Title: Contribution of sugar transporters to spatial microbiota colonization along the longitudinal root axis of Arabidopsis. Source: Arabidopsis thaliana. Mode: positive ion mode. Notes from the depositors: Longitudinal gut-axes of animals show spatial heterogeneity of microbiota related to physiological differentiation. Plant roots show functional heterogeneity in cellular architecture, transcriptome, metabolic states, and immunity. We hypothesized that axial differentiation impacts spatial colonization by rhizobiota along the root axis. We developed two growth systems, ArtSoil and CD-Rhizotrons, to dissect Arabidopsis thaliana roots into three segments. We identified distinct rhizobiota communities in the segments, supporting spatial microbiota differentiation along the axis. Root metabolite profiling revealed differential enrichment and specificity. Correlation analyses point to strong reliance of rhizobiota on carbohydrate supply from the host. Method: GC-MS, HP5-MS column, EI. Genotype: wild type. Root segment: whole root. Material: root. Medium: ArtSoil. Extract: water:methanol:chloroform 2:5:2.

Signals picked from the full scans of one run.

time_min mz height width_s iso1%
14.63 160.076 2.0e5 2 17
14.63 157.065 1.8e5 2 15
14.63 129.070 1.3e5 2 -
14.63 117.034 9.1e4 2 10
14.63 189.074 5.1e4 2 23
14.63 89.040 4.3e4 2 8
14.63 133.051 3.2e4 2 -
14.63 291.121 2.8e4 2 32
14.63 105.070 2.6e4 2 12
14.70 205.102 2.5e4 3 -
14.71 204.096 5.4e4 2 -
14.72 217.100 7.3e4 1 -
14.72 110.019 3.3e4 1 5
14.78 73.045 1.6e5 2 8
14.78 205.103 5.2e4 2 20
14.78 217.102 3.5e4 2 21
14.78 157.065 2.9e4 2 15
14.78 319.152 1.3e5 2 28
14.88 204.095 3.8e4 2 -
14.89 73.045 9.5e4 2 -
14.89 205.102 2.9e4 2 -
14.89 319.151 6.1e4 2 30
14.89 217.102 4.0e4 2 21
14.98 73.046 4.8e5 2 8
14.98 147.063 2.7e5 2 14
14.98 217.102 1.9e5 1 -
14.98 191.088 1.2e5 1 16
14.98 204.096 9.5e4 1 -
14.98 218.109 8.4e4 1 -
14.98 129.069 7.2e4 1 -
14.98 103.055 6.1e4 1 9
14.98 451.210 5.0e4 1 41
14.98 291.121 4.7e4 1 30
14.98 435.179 4.6e4 1 38
14.98 149.050 4.5e4 2 -
14.98 243.114 4.2e4 1 22
14.98 129.033 3.1e4 1 -
14.98 117.034 2.7e4 2 10
14.99 319.148 3.4e4 1 28
15.00 281.046 1.3e5 2 28
15.00 503.098 7.2e4 2 46
15.00 221.081 5.0e4 2 23
15.00 341.012 5.0e4 2 32
15.00 355.063 4.6e4 2 34
15.01 429.081 5.9e4 2 40
15.01 415.029 2.6e4 2 41
15.21 217.102 2.8e4 2 26
15.22 204.095 1.0e5 2 19
15.22 73.045 8.4e4 2 -
15.22 191.088 6.5e4 2 17
15.31 293.187 4.9e4 2 24
15.33 117.034 3.0e4 2 11
15.43 73.045 2.0e5 2 9
15.43 292.128 1.5e5 2 26
15.43 147.063 1.4e5 2 15
15.43 217.102 8.3e4 2 20
15.43 319.151 8.0e4 2 28
15.43 305.135 5.2e4 2 33
15.43 333.131 4.5e4 2 36
15.43 205.103 4.0e4 2 18
15.51 117.034 6.1e5 2 10
15.51 313.250 4.0e5 2 24
15.51 75.025 3.2e5 2 7
15.51 129.034 2.4e5 2 11
15.51 145.065 5.4e4 2 13
15.51 331.259 3.7e4 2 25
15.51 328.272 3.7e4 2 27
15.51 132.056 3.5e4 2 -
15.51 201.126 2.9e4 2 18
15.51 73.045 3.3e5 2 9
15.51 131.048 5.2e4 2 -
15.52 361.161 6.1e4 2 30
15.52 217.102 3.9e4 2 24
15.83 259.113 1.2e5 4 -
15.83 189.083 5.3e4 2 18
15.87 258.113 4.3e5 2 -
15.87 73.045 2.6e5 2 -
15.87 159.065 1.6e5 2 12
15.87 243.090 1.4e5 2 20
15.87 129.055 4.7e4 2 -
15.87 227.060 4.0e4 2 21
15.92 218.104 2.5e4 6 -
15.98 217.102 9.9e4 4 -
15.99 361.160 8.9e4 2 31
15.99 204.095 3.2e4 2 -
16.12 305.135 4.7e5 2 29
16.12 217.103 4.0e5 2 19
16.12 318.142 2.8e5 2 -
16.12 147.062 2.7e5 2 15
16.12 191.087 2.0e5 2 17
16.12 319.145 1.1e5 2 -
16.12 265.104 9.4e4 2 25
16.12 432.190 7.3e4 2 -
16.12 204.095 7.0e4 2 -
16.12 433.194 5.9e4 2 45
16.12 320.143 4.6e4 2 30
16.12 133.045 3.7e4 2 -
16.12 129.068 3.6e4 2 -
16.12 367.151 3.3e4 2 35
16.12 507.214 2.8e4 2 46
16.12 291.119 2.6e4 2 31
16.12 103.054 2.6e4 2 10
16.12 73.045 3.8e5 2 8
16.12 149.051 3.7e4 2 -
16.14 221.079 6.9e4 3 24
16.14 207.028 2.6e4 3 21
16.14 355.061 2.0e5 2 35
16.14 281.044 8.8e4 2 26
16.14 429.078 3.2e4 2 41
16.14 341.010 3.2e4 2 30
16.14 232.109 3.6e4 2 22
16.14 358.116 2.6e4 2 22
16.29 361.159 6.6e4 2 31
16.29 73.045 9.6e4 3 -
16.29 217.101 2.7e4 2 22
16.31 319.150 3.7e4 2 31
16.74 73.045 6.3e4 8 10
16.74 67.053 3.9e4 1 -
16.74 81.068 3.8e4 2 -
16.74 337.248 3.5e4 1 27
16.76 117.034 3.1e4 3 11
16.77 129.034 2.8e4 4 -
16.79 79.047 4.3e4 5 -
16.84 333.131 4.4e4 2 30
16.93 117.034 3.0e5 2 9
16.93 341.280 1.8e5 2 27
16.93 75.025 1.6e5 2 -
16.93 73.045 1.3e5 2 9
16.93 129.034 1.2e5 2 11
16.93 145.064 2.9e4 2 14
16.93 356.303 2.7e4 2 28
16.97 299.065 7.3e4 2 23
16.97 342.143 6.3e4 2 -
16.97 210.997 4.5e4 2 -
16.97 227.028 4.3e4 2 16
16.97 315.096 4.2e4 2 24
16.97 587.180 2.7e4 2 47
16.97 343.146 2.6e4 2 -
17.07 73.045 7.4e4 3 8
17.07 333.131 4.8e4 2 -
17.16 253.096 4.3e4 2 24
17.17 73.045 1.3e5 2 8
17.17 429.081 1.9e5 2 42
17.17 355.064 1.5e5 2 35
17.17 147.063 9.9e4 2 15
17.17 221.080 7.9e4 2 22
17.17 281.046 7.9e4 2 28
17.17 341.012 4.6e4 2 33
17.17 207.030 3.4e4 2 20
17.70 315.096 2.7e4 2 26
17.80 73.045 1.0e5 2 9
17.80 387.136 9.8e4 2 33
17.80 299.066 6.9e4 2 24
17.80 315.096 2.6e4 2 28
18.12 73.045 1.7e5 2 8
18.12 429.080 1.6e5 2 43
18.12 281.046 1.5e5 2 28
18.12 355.063 1.4e5 2 34
18.12 147.063 1.3e5 2 16
18.12 221.080 1.0e5 2 22
18.12 503.097 9.0e4 2 47
18.12 341.011 5.5e4 2 32
18.12 207.029 4.6e4 2 -
18.12 295.096 2.5e4 2 29
18.43 299.066 2.8e4 2 25
18.43 318.143 4.2e4 2 29
18.43 315.096 3.7e4 2 24
18.92 383.365 3.3e4 2 34
18.99 217.104 4.1e4 2 25
18.99 361.163 3.5e4 2 31
19.01 355.065 2.7e5 2 33
19.01 281.047 1.7e5 2 28
19.01 73.046 1.7e5 2 8
19.01 221.081 1.4e5 2 23
19.01 429.083 1.4e5 2 42
19.01 147.064 1.4e5 2 15
19.01 503.101 7.8e4 2 47
19.01 341.014 6.0e4 2 34
19.01 207.030 5.7e4 2 20
19.01 415.031 2.8e4 2 43
19.01 295.099 3.6e4 2 31
19.84 361.166 8.3e6 2 -
19.84 362.165 4.3e6 2 -
19.84 73.046 4.2e6 2 9
19.84 217.104 3.0e6 2 23
19.84 437.196 2.9e6 2 41
19.84 363.162 2.2e6 2 24
19.84 169.066 1.9e6 2 15
19.84 271.114 1.5e6 2 25
19.84 243.119 9.9e5 2 23
19.84 451.210 6.9e5 2 44
19.84 319.152 6.6e5 2 31
19.84 129.069 5.5e5 2 -
19.84 191.089 5.3e5 2 18
19.84 103.055 3.9e5 2 9
19.84 331.152 3.9e5 2 32
19.84 129.034 3.7e5 2 -
19.84 257.098 3.0e5 2 22
19.84 230.111 3.0e5 2 -
19.84 149.050 2.8e5 2 -
19.84 189.073 2.5e5 2 20
19.84 204.096 2.4e5 2 -
19.84 450.203 2.1e5 2 -
19.84 157.065 1.9e5 2 13
19.84 245.107 1.9e5 2 -
19.84 347.145 1.8e5 2 31
19.84 117.035 1.7e5 2 9
19.84 205.101 1.5e5 2 -
19.84 133.012 1.5e5 2 -
19.84 215.088 1.3e5 2 24
19.84 345.131 1.3e5 2 34
19.84 133.044 1.2e5 2 -
19.84 305.137 1.2e5 2 -
19.84 231.104 1.2e5 2 -
19.84 291.121 9.5e4 2 33
19.84 438.370 8.7e4 1 -
19.84 81.032 8.3e4 2 8
19.84 203.085 8.0e4 2 -
19.84 259.108 7.9e4 2 21
19.84 435.180 7.8e4 2 -
19.84 69.032 7.6e4 2 6
19.84 130.065 6.6e4 2 -
19.84 293.134 5.9e4 2 28
19.84 109.027 5.8e4 2 7
19.84 317.138 5.1e4 2 -
19.84 89.040 5.0e4 2 9
19.84 199.074 4.7e4 2 18
19.84 255.084 4.7e4 2 -
19.84 247.110 4.5e4 2 20
19.84 436.183 4.4e4 2 -
19.84 246.106 4.4e4 2 -
19.84 153.069 4.4e4 2 -
19.84 303.154 4.3e4 2 -
19.84 364.321 4.3e4 2 -
19.84 113.040 4.0e4 2 -
19.84 232.104 4.0e4 2 -
19.84 139.055 3.8e4 2 -
19.84 206.099 3.8e4 2 -
19.84 233.098 3.7e4 2 26
19.84 150.048 3.6e4 2 -
19.84 181.065 3.5e4 2 -
19.84 464.216 3.2e4 2 50
19.84 307.141 3.1e4 2 28
19.84 163.084 3.0e4 2 18
19.84 141.068 2.9e4 2 -
19.84 274.112 2.8e4 2 -
19.84 374.167 2.8e4 2 -
19.84 127.054 2.7e4 2 -
19.84 177.069 2.6e4 2 -
19.84 173.058 2.6e4 2 18
19.84 142.075 2.5e4 2 -
19.84 373.161 2.5e4 2 -
19.84 318.141 2.5e4 2 -
19.84 147.064 1.5e6 2 17
19.84 75.034 2.5e5 2 -
19.84 229.104 1.8e5 2 -
19.84 143.051 1.4e5 2 12
19.84 155.072 1.3e5 2 -
19.84 227.123 8.0e4 2 -
19.84 131.040 7.7e4 2 13
19.84 183.048 7.0e4 2 14
19.84 306.141 6.1e4 2 -
19.84 241.103 6.0e4 2 -
19.84 101.039 3.8e4 2 -
19.84 463.210 3.0e4 2 -
19.84 151.034 3.0e4 2 13
19.85 355.064 3.1e5 2 35
19.85 221.082 2.9e5 2 -
19.85 281.047 1.9e5 2 28
19.85 207.031 1.0e5 2 20
19.85 341.013 7.7e4 2 -
19.85 503.099 6.5e4 2 52
19.85 222.082 6.3e4 2 -
19.85 295.100 5.3e4 1 31
19.85 223.078 3.5e4 2 19
19.85 369.116 3.3e4 2 -
19.85 266.997 3.1e4 2 -
19.85 415.030 3.0e4 2 44
19.85 429.082 2.7e5 2 41
19.85 400.980 2.8e4 2 41
19.85 342.012 2.5e4 2 -
20.46 361.163 1.1e5 2 32
20.46 191.089 3.9e4 2 18
20.55 361.163 2.9e4 2 34
20.55 204.097 2.7e4 2 21
20.63 355.066 1.7e5 2 35
20.63 429.084 1.6e5 2 41
20.63 281.049 1.4e5 2 27
20.63 73.046 1.3e5 2 10
20.63 221.082 1.2e5 2 22
20.63 147.064 1.1e5 3 15
20.63 503.102 6.4e4 2 51
20.63 341.015 5.0e4 2 31
20.63 295.099 3.4e4 2 30
21.07 217.102 2.7e4 2 21
21.07 361.163 2.7e4 2 34
21.29 204.097 3.1e4 2 24
21.36 355.065 1.2e5 2 34
21.36 281.048 1.0e5 2 28
21.36 73.046 9.6e4 3 8
21.36 429.083 9.4e4 2 43
21.36 221.081 8.1e4 2 23
21.36 503.101 4.2e4 2 50
21.36 341.014 3.9e4 3 32
21.50 204.097 1.4e5 2 18
21.51 73.046 9.9e4 3 8
21.51 217.104 5.3e4 2 -
21.51 191.089 3.3e4 2 19
21.84 73.046 1.2e5 2 9
21.84 324.153 8.5e4 2 27
21.84 361.163 6.6e4 2 31
21.84 217.096 4.3e4 2 23
21.88 204.097 2.5e5 2 18
21.88 217.102 4.1e4 2 23
21.88 191.089 3.8e4 2 17
22.04 221.081 5.5e4 2 23
22.05 281.047 8.0e4 4 28
22.05 355.065 7.9e4 2 36
22.05 429.083 6.8e4 2 42
22.05 503.100 2.5e4 2 50
22.07 361.163 2.0e5 2 31
22.07 73.046 1.4e5 4 8
22.07 169.066 3.0e4 2 15
22.08 217.101 4.5e4 2 24
22.75 429.082 4.2e4 3 41
22.75 355.064 4.7e4 3 35
22.75 221.081 3.3e4 2 23
23.16 343.330 3.9e4 2 26
23.16 382.353 5.9e4 2 31
23.16 129.070 3.9e4 2 -
23.16 472.402 3.1e4 2 39
23.35 83.084 1.2e5 2 7
23.35 394.353 1.1e5 2 33
23.35 73.045 8.8e4 3 9
23.35 255.206 7.7e4 2 21
23.35 129.070 7.4e4 2 17
23.35 81.068 6.0e4 2 9
23.35 69.068 4.4e4 2 8
23.35 159.114 4.2e4 2 -
23.35 133.098 4.2e4 2 17
23.35 145.098 3.9e4 2 -
23.35 79.049 3.9e4 2 -
23.35 105.068 3.8e4 2 -
23.35 119.083 3.5e4 2 -
23.35 147.112 3.5e4 2 16
23.35 91.053 3.3e4 2 -
23.35 93.068 3.1e4 2 -
23.35 95.083 3.0e4 2 -
23.35 107.083 2.8e4 2 -
23.35 355.328 2.8e4 2 26
23.35 484.401 1.0e5 2 40
23.35 379.329 3.7e4 2 30
23.35 253.190 2.8e4 2 -
23.35 213.160 2.6e4 2 -
23.55 355.064 3.2e4 3 35
23.55 429.081 2.8e4 3 41
23.74 73.046 1.1e5 3 8
23.74 95.084 6.3e4 2 9
23.74 105.068 5.7e4 2 -
23.74 107.084 5.1e4 2 -
23.74 160.121 3.2e4 2 -
23.74 135.114 3.2e4 2 -
23.74 143.084 3.2e4 2 -
23.74 69.069 2.8e4 2 8
23.74 149.129 2.5e4 2 16
23.74 396.369 2.6e5 2 31
23.74 357.346 1.6e5 2 26
23.74 129.071 1.4e5 2 17
23.74 486.418 1.2e5 2 40
23.74 381.346 8.7e4 2 32
23.74 145.099 6.0e4 2 -
23.74 121.099 5.6e4 2 17
23.74 119.083 5.4e4 2 -
23.74 81.068 5.3e4 2 10
23.74 255.206 5.2e4 2 22
23.74 356.338 4.7e4 2 -
23.74 91.053 4.2e4 2 -
23.74 79.049 4.1e4 3 -
23.74 133.098 4.1e4 2 -
23.74 147.112 4.0e4 2 -
23.74 159.114 4.0e4 2 -
23.74 161.129 3.8e4 2 -
23.74 93.068 3.7e4 2 -
23.74 109.099 3.6e4 2 13
23.74 131.082 3.6e4 2 -
23.74 275.268 3.1e4 2 23
23.74 163.145 3.0e4 2 16
23.74 471.394 3.0e4 2 40
23.74 213.160 2.7e4 2 -
23.74 120.090 2.6e4 2 -
23.74 67.053 2.5e4 2 10
23.74 173.129 2.5e4 2 -
24.49 361.162 6.0e4 3 34
